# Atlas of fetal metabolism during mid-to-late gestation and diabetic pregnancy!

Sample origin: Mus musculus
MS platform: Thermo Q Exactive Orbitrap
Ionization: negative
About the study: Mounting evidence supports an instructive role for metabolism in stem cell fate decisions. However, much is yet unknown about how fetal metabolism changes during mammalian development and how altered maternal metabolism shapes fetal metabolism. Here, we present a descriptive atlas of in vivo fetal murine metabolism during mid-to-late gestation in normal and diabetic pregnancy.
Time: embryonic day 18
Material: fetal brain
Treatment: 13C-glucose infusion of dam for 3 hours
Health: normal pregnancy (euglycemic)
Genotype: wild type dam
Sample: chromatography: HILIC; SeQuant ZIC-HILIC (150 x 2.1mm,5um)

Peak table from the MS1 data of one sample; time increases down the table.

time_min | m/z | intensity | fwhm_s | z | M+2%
0.54 | 166.029 | 2.6e4 | 73 | - | -
0.71 | 183.029 | 2.5e4 | 27 | - | -
0.71 | 184.936 | 1.6e4 | 37 | - | -
0.82 | 166.038 | 1.2e4 | 27 | - | -
0.88 | 99.007 | 9.4e3 | 57 | - | -
0.93 | 184.893 | 1.1e4 | 34 | - | -
1.05 | 237.133 | 1.4e4 | 37 | - | -
1.10 | 183.028 | 4.3e4 | 32 | - | -
1.22 | 166.060 | 2.4e4 | 34 | - | -
1.22 | 166.077 | 2.4e4 | 27 | - | -
1.38 | 882.524 | 1.7e5 | 17 | - | -
1.38 | 865.498 | 1.4e5 | 11 | 1 | -
1.43 | 810.525 | 1.8e5 | 11 | 1 | -
1.43 | 788.520 | 1.6e5 | 11 | 1 | -
1.43 | 857.513 | 1.6e5 | 17 | 1 | 28
1.43 | 832.509 | 1.4e5 | 21 | 1 | -
1.43 | 485.163 | 1.3e5 | 24 | - | -
1.43 | 367.356 | 9.8e4 | 24 | - | -
1.43 | 485.406 | 9.2e4 | 17 | - | -
1.43 | 772.526 | 8.2e4 | 33 | - | -
1.43 | 878.493 | 7.1e4 | 14 | - | -
1.43 | 395.387 | 6.8e4 | 17 | - | -
1.43 | 564.341 | 6.8e4 | 21 | - | -
1.43 | 326.145 | 5.0e4 | 21 | - | -
1.47 | 307.193 | 1.9e5 | 21 | - | -
1.47 | 864.535 | 1.7e5 | 24 | 1 | -
1.47 | 335.150 | 9.9e4 | 14 | - | -
1.47 | 722.510 | 9.9e4 | 24 | - | -
1.47 | 331.262 | 9.8e4 | 21 | - | -
1.47 | 351.219 | 9.7e4 | 21 | - | -
1.47 | 121.321 | 9.1e4 | 21 | - | -
1.47 | 283.276 | 8.5e4 | 12 | - | -
1.47 | 649.122 | 8.3e4 | 14 | - | -
1.47 | 421.224 | 7.8e4 | 21 | - | -
1.47 | 337.203 | 7.7e4 | 21 | - | -
1.47 | 183.009 | 7.3e4 | 24 | - | -
1.47 | 484.998 | 7.1e4 | 14 | - | -
1.47 | 716.519 | 6.5e4 | 29 | - | -
1.47 | 297.278 | 6.1e4 | 21 | - | -
1.47 | 769.528 | 6.0e4 | 42 | 1 | -
1.47 | 381.229 | 5.0e4 | 14 | - | -
1.52 | 255.243 | 1.9e5 | 21 | - | -
1.52 | 816.535 | 1.8e5 | 27 | 1 | -
1.52 | 555.269 | 1.6e5 | 21 | 1 | -
1.52 | 88.061 | 1.6e5 | 27 | - | -
1.52 | 293.177 | 1.6e5 | 21 | - | -
1.52 | 892.566 | 1.4e5 | 27 | 1 | -
1.52 | 227.292 | 1.3e5 | 12 | - | -
1.52 | 894.580 | 1.2e5 | 21 | 1 | -
1.52 | 470.255 | 1.2e5 | 27 | - | -
1.52 | 255.204 | 1.2e5 | 21 | - | -
1.52 | 255.340 | 1.2e5 | 12 | - | -
1.52 | 469.247 | 1.1e5 | 21 | - | -
1.52 | 255.279 | 1.1e5 | 27 | - | -
1.52 | 773.534 | 1.0e5 | 17 | 1 | -
1.52 | 368.261 | 1.0e5 | 21 | - | -
1.52 | 359.143 | 9.8e4 | 17 | - | -
1.52 | 279.162 | 9.7e4 | 17 | - | -
1.52 | 269.088 | 8.5e4 | 15 | - | -
1.52 | 814.520 | 8.1e4 | 32 | - | -
1.52 | 225.185 | 8.0e4 | 15 | - | -
1.52 | 362.235 | 7.9e4 | 15 | - | -
1.52 | 345.128 | 7.9e4 | 24 | - | -
1.52 | 483.271 | 6.2e4 | 18 | - | -
1.52 | 91.287 | 6.2e4 | 24 | - | -
1.52 | 343.156 | 6.0e4 | 24 | - | -
1.52 | 801.572 | 5.7e4 | 21 | - | -
1.52 | 353.214 | 5.7e4 | 21 | - | -
1.52 | 339.325 | 5.3e4 | 24 | - | -
1.52 | 88.285 | 4.7e4 | 27 | - | -
1.52 | 90.952 | 4.5e4 | 30 | - | -
1.52 | 87.837 | 4.2e4 | 15 | - | -
1.52 | 361.140 | 4.1e4 | 11 | - | -
1.52 | 88.171 | 3.9e4 | 21 | - | -
1.52 | 427.319 | 3.7e4 | 14 | - | -
1.57 | 239.058 | 2.0e5 | 29 | - | -
1.57 | 298.237 | 1.8e5 | 24 | - | -
1.57 | 342.246 | 1.8e5 | 18 | - | -
1.57 | 299.257 | 1.3e5 | 21 | - | -
1.57 | 341.242 | 1.3e5 | 27 | - | -
1.57 | 524.296 | 1.1e5 | 21 | - | -
1.57 | 267.091 | 1.1e5 | 18 | - | -
1.57 | 509.285 | 1.1e5 | 17 | - | -
1.57 | 281.213 | 1.0e5 | 21 | - | -
1.57 | 327.162 | 9.7e4 | 15 | - | -
1.57 | 336.325 | 9.1e4 | 18 | - | -
1.57 | 313.077 | 9.0e4 | 27 | - | -
1.57 | 270.206 | 8.9e4 | 21 | - | -
1.57 | 373.167 | 8.6e4 | 21 | - | -
1.57 | 463.163 | 8.4e4 | 18 | - | -
1.57 | 431.135 | 7.5e4 | 33 | - | -
1.57 | 341.268 | 7.0e4 | 18 | - | -
1.57 | 278.195 | 7.0e4 | 12 | - | -
1.57 | 241.179 | 6.6e4 | 24 | - | -
1.57 | 749.525 | 6.6e4 | 27 | - | -
1.57 | 88.172 | 6.5e4 | 32 | - | -
1.57 | 311.222 | 5.9e4 | 18 | - | -
1.57 | 251.200 | 5.9e4 | 21 | - | -
1.57 | 294.279 | 5.6e4 | 21 | - | -
1.57 | 70.816 | 5.1e4 | 21 | - | -
